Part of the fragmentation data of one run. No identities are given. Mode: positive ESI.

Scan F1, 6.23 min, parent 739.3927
(354.9788, 82) (413.0124, 55) (417.9582, 55) (456.8970, 50) (486.2943, 96) (525.0886, 49) (547.3030, 49) (579.0723, 75) (633.0844, 65) (694.1661, 72) (720.2334, 100) (721.2032, 74) (721.4056, 47) (722.2982, 84)

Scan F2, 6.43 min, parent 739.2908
(253.0456, 8) (271.0372, 12) (394.9963, 8) (413.1007, 19) (429.1436, 6) (430.1461, 8) (431.0597, 20) (578.8302, 5) (579.1387, 16) (593.1664, 15) (594.1492, 5) (720.1857, 6) (721.2542, 100) (722.2947, 21)

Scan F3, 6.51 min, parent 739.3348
(230.8968, 26) (375.0372, 28) (472.8425, 37) (495.1731, 34) (515.0536, 42) (543.1603, 46) (568.1736, 35) (578.5585, 28) (598.3037, 30) (637.8976, 39) (677.0766, 29) (695.2092, 41) (720.2349, 43) (721.2993, 100)

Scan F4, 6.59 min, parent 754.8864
(442.9128, 16) (447.8930, 16) (517.0562, 24) (526.2732, 20) (556.2721, 16) (666.3373, 17) (670.1585, 19) (711.1854, 25) (734.4285, 21) (735.1989, 68) (735.7828, 61) (736.1867, 100) (737.1489, 45) (738.1406, 24)

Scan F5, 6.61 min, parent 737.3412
(260.9831, 45) (329.9285, 54) (430.0785, 38) (431.0894, 83) (457.0719, 41) (461.8343, 51) (472.9820, 49) (507.0372, 54) (587.0797, 38) (607.1896, 75) (676.0118, 39) (719.2074, 89) (719.5120, 69) (720.2845, 100)

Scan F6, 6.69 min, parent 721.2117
(396.9641, 54) (410.8564, 52) (415.0135, 70) (484.8926, 57) (534.1155, 80) (608.3655, 56) (637.0535, 58) (660.2628, 64) (683.9072, 83) (685.4417, 67) (702.2450, 100) (703.3380, 60) (704.3300, 59) (705.3347, 68)

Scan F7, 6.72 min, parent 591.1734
(284.9221, 33) (318.8967, 16) (328.9427, 32) (333.0563, 19) (348.9059, 19) (399.1551, 24) (421.0128, 17) (532.8468, 20) (553.2661, 37) (554.2144, 19) (571.3411, 100) (571.9301, 19) (572.2927, 31) (573.0986, 38)

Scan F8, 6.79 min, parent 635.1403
(288.9594, 100) (289.9087, 55) (315.9597, 31) (325.0135, 31) (329.0043, 54) (351.1790, 32) (357.9282, 34) (396.9918, 31) (430.9402, 46) (598.1891, 56) (599.3177, 50) (600.0657, 48) (616.0491, 31) (617.1926, 59)

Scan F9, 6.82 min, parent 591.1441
(329.1793, 16) (347.8180, 21) (348.9326, 42) (373.0544, 26) (392.8682, 15) (397.1438, 17) (431.1992, 15) (455.1052, 15) (477.2723, 31) (553.0127, 19) (554.3734, 21) (571.3627, 100) (572.1877, 55) (573.0237, 32)

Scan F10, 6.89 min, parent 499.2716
(190.8880, 13) (284.8969, 16) (341.0114, 48) (348.9758, 20) (417.9308, 18) (418.9314, 21) (436.9252, 36) (437.1377, 29) (438.0400, 16) (455.0329, 58) (456.0175, 20) (480.1725, 18) (481.0102, 100) (483.0995, 34)

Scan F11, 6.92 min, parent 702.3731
(328.8112, 23) (355.7719, 29) (388.9872, 26) (394.9681, 60) (396.9241, 100) (536.3030, 25) (559.0846, 23) (602.2430, 28) (659.2136, 26) (683.0109, 66) (683.2717, 27) (684.2253, 78) (685.2068, 78) (686.1954, 45)

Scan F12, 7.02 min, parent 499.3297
(164.9893, 22) (306.7949, 100) (306.9933, 55) (310.8943, 27) (322.8035, 21) (388.9637, 28) (389.1712, 26) (453.9932, 27) (454.9591, 33) (455.9619, 38) (465.1411, 21) (465.8832, 23) (481.0311, 64) (483.1608, 55)

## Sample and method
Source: Fungi
Instrument: amaZon X
Preparation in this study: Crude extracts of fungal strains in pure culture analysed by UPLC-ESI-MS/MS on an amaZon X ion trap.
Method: UPLC-ESI-MS/MS, amaZon X
Setting: root endosphere isolate
Material: crude extract of pure fungal culture
Dataset: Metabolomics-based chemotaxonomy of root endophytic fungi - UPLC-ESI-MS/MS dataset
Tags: Endophytes, Fungi
